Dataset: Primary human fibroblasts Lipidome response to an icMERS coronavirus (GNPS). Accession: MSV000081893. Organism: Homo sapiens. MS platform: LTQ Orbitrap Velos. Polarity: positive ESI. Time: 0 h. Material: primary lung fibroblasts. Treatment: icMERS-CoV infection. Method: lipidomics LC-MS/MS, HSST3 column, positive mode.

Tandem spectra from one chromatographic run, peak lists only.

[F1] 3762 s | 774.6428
# high [above 30% of base peak]
184.023; 633.682
# low [below 10%]
390.338; 731.602; 755.886; 756.789; 757.761

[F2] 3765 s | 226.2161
# high [above 30% of base peak]
86.091; 100.115; 166.094; 167.171
# mid [10-30%]
150.163; 208.233; 209.166
# low [below 10%]
136.169; 167.988; 169.180; 198.239; 210.108

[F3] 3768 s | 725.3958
# high [above 30% of base peak]
351.395; 708.192
# mid [10-30%]
333.384; 340.018; 364.293; 669.657; 706.825
# low [below 10%]
361.396; 365.285; 594.815; 600.673; 601.700; 608.853; 627.745; 651.657; 665.661; 666.594; 681.635; 689.752

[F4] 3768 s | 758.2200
# high [above 30% of base peak]
149.045; 184.073; 221.084; 281.051; 299.062; 341.018; 355.070; 359.028; 415.036; 429.089
# mid [10-30%]
167.055; 225.043; 239.095; 300.062; 344.976; 416.037; 503.107
# low [below 10%]
147.065; 222.084; 223.063; 282.051; 285.010; 295.103; 326.965; 342.018; 356.070; 360.029; 400.985; 418.996; 430.089; 475.003; 504.107

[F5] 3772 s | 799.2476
# high [above 30% of base peak]
184.109; 659.746; 740.702; 741.709; 757.654; 781.884; 782.960
# mid [10-30%]
739.861; 742.953; 756.636; 763.911
# low [below 10%]
185.088; 414.430; 491.482; 507.413; 517.564; 543.446; 547.583; 548.539; 615.690; 637.848; 655.804; 657.892; 658.791; 660.906; 667.863; 677.617; 694.698; 699.593; 703.541; 713.041; 758.665; 764.622; 769.825; 770.851; 783.716

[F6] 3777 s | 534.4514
# high [above 30% of base peak]
516.650
# mid [10-30%]
268.333; 515.619; 517.597
# low [below 10%]
238.194; 281.342; 380.446; 421.487; 422.508; 446.382; 450.510; 460.685; 473.758; 474.518; 475.545; 478.656; 488.692; 490.772; 492.686; 497.823; 498.676; 499.651; 501.589; 502.608; 506.694; 525.503

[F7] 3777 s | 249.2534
# high [above 30% of base peak]
118.122; 132.138

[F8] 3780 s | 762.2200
# high [above 30% of base peak]
184.073
# mid [10-30%]
149.044; 185.076; 299.061; 301.058; 361.025
# low [below 10%]
150.043; 151.041; 167.055; 221.084; 222.084; 223.079; 225.042; 227.039; 239.094; 241.091; 281.051; 282.051; 283.048; 300.061; 302.059; 341.017; 343.015; 346.972; 355.069; 356.069; 357.067; 358.067; 359.030; 360.028; 362.025; 363.022; 416.037; 417.034; 418.034; 419.033

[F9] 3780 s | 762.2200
# high [above 30% of base peak]
184.083; 281.056; 282.062; 283.065; 431.145; 433.174; 505.209; 506.209; 507.178
# mid [10-30%]
185.085; 284.058; 285.064; 343.127; 357.132; 429.171; 430.205; 432.123; 503.204; 504.213; 745.094
# low [below 10%]
221.053; 301.064; 341.141; 342.074; 344.118; 345.141; 355.110; 356.179; 358.169; 359.137; 416.073; 417.127; 418.148; 419.087; 577.720; 744.093

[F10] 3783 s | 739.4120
# high [above 30% of base peak]
347.394; 365.389; 722.293
# mid [10-30%]
340.048; 720.956
# low [below 10%]
366.206; 378.346; 379.369; 592.773; 608.824; 614.658; 615.700; 679.878; 680.814; 681.824; 683.805; 696.666

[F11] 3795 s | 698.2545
# high [above 30% of base peak]
149.045; 221.084; 225.043; 239.094; 281.051; 295.103; 299.061
# mid [10-30%]
167.055; 355.070; 369.121
# low [below 10%]
147.065; 207.032; 209.011; 227.022; 285.009; 311.294; 312.297; 313.113; 359.028

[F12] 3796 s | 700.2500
# high [above 30% of base peak]
149.045; 221.084; 223.080; 225.042; 239.094; 295.102; 299.061
# mid [10-30%]
151.041; 167.055; 222.084; 226.042; 227.038; 240.095; 241.091; 281.051; 283.048; 296.103; 297.100; 300.061; 301.058; 369.121; 371.120
# low [below 10%]
150.043; 169.052; 207.032; 209.011; 282.051; 311.294; 312.296; 313.113; 314.114; 315.110; 355.069; 356.069; 357.067; 370.121

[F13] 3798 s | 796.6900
# high [above 30% of base peak]
264.268; 265.272
# mid [10-30%]
184.073; 252.268; 266.275; 282.279; 283.282; 616.630; 618.645; 634.639; 796.693
# low [below 10%]
253.272; 254.275; 284.285; 369.392; 604.629; 615.625; 617.641; 633.636

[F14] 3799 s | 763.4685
# high [above 30% of base peak]
184.073
# mid [10-30%]
185.076; 186.077
# low [below 10%]
95.085; 97.101; 102.128; 109.101; 124.999; 146.981; 322.014; 640.595

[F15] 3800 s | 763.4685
# high [above 30% of base peak]
184.028; 390.446; 407.413; 408.427; 640.727; 747.240
# mid [10-30%]
185.052; 322.073; 389.428; 579.633; 623.621; 745.850
# low [below 10%]
186.021; 264.309; 283.137; 284.156; 323.056; 378.446; 387.425; 409.261; 433.265; 479.950; 506.354; 507.292; 508.343; 509.191; 551.623; 578.673; 639.825; 703.978; 704.856; 705.765; 706.667; 728.775; 748.078; 748.760

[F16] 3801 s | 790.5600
# high [above 30% of base peak]
184.067; 605.661
# mid [10-30%]
185.012; 283.294
# low [below 10%]
186.025; 649.729; 666.866; 747.605; 771.902; 772.896; 773.785

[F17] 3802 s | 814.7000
# high [above 30% of base peak]
184.042; 796.832
# mid [10-30%]
629.666; 673.705
# low [below 10%]
185.017; 633.825; 634.883

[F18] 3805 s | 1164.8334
# high [above 30% of base peak]
286.307; 476.543; 528.559; 556.632; 557.457; 562.943; 620.397; 761.810; 825.252; 847.900; 862.778; 979.159; 999.321; 1005.176; 1039.140; 1060.936; 1077.190; 1088.894; 1091.282; 1103.275; 1105.256; 1118.143; 1121.288; 1129.703; 1147.351
# mid [10-30%]
290.259; 541.398; 674.847; 712.641; 817.574; 835.106; 837.087; 865.841; 881.978; 1117.177; 1146.746

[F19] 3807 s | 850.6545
# high [above 30% of base peak]
184.027; 709.748; 790.761; 791.716
# mid [10-30%]
667.763; 763.609; 832.703
# low [below 10%]
492.454; 668.663; 792.797; 833.719

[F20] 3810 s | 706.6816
# high [above 30% of base peak]
184.073; 580.362
# mid [10-30%]
327.078; 453.218; 454.221; 579.357
# low [below 10%]
125.000; 328.081

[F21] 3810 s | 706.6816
# high [above 30% of base peak]
579.495; 580.490
# mid [10-30%]
184.079; 648.709; 688.793
# low [below 10%]
453.373; 454.296; 565.695; 581.510; 601.626; 630.774; 646.790; 671.750; 687.793; 689.759

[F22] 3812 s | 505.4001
# high [above 30% of base peak]
487.524
# mid [10-30%]
283.287; 488.493
# low [below 10%]
109.122; 123.069; 137.169; 193.242; 205.168; 219.194; 239.302; 253.211; 255.236; 281.220; 282.277; 295.320; 299.304; 365.395; 389.475; 411.340; 417.338; 429.361; 443.346; 445.448; 447.508; 459.264; 469.515; 475.845; 477.677; 497.028

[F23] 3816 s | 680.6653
# high [above 30% of base peak]
622.777; 662.716; 663.685
# mid [10-30%]
383.412; 575.645; 593.726; 604.783; 624.495; 645.749; 661.871
# low [below 10%]
311.332; 372.322; 381.385; 395.300; 407.462; 409.386; 410.359; 463.505; 464.426; 532.597; 549.632; 568.557; 592.689; 603.678; 606.556; 608.063; 617.789; 619.115; 619.909; 620.738; 621.777; 623.617; 636.181; 644.635; 648.676; 650.662

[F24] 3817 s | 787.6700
# high [above 30% of base peak]
184.050
# mid [10-30%]
769.822
# low [below 10%]
185.122; 646.710; 727.726; 728.674; 769.136; 770.540

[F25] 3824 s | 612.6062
# high [above 30% of base peak]
264.275
# mid [10-30%]
357.111
# low [below 10%]
264.876; 355.107; 356.125; 358.070; 366.438; 594.684; 595.559

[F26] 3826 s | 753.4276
# high [above 30% of base peak]
361.432; 379.445; 736.377
# mid [10-30%]
340.076; 697.651
# low [below 10%]
392.406; 393.400; 735.138

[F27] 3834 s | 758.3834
# high [above 30% of base peak]
184.055; 281.054; 420.377; 429.152; 503.174; 740.893
# mid [10-30%]
339.372; 341.111; 355.087; 392.340; 739.957
# low [below 10%]
221.152; 267.024; 281.954; 295.273; 299.091; 364.395; 367.442; 415.136; 445.215; 448.544; 501.683; 504.520; 519.054; 617.749; 697.826; 698.736; 699.676; 700.796; 721.956; 722.837; 741.899

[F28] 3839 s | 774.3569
# high [above 30% of base peak]
184.014
# mid [10-30%]
633.794; 756.802
# low [below 10%]
185.051; 390.391; 589.660; 632.737; 713.720; 714.708; 730.793; 731.584; 755.861; 757.789

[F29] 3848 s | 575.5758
# high [above 30% of base peak]
557.669
# mid [10-30%]
267.243; 281.265; 295.289; 309.305; 323.358; 337.344; 351.381; 365.388; 393.428; 421.491; 435.514; 449.525; 491.669; 505.704
# low [below 10%]
137.107; 151.125; 197.199; 207.142; 211.177; 221.236; 225.211; 239.207; 249.298; 253.228; 263.252; 291.281; 305.238; 463.500; 501.700; 517.656; 519.607; 529.672; 539.690; 556.723; 558.583

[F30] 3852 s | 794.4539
# high [above 30% of base peak]
184.073; 264.268
# mid [10-30%]
282.278
# low [below 10%]
162.955; 252.268; 368.387; 614.621; 616.636; 632.629
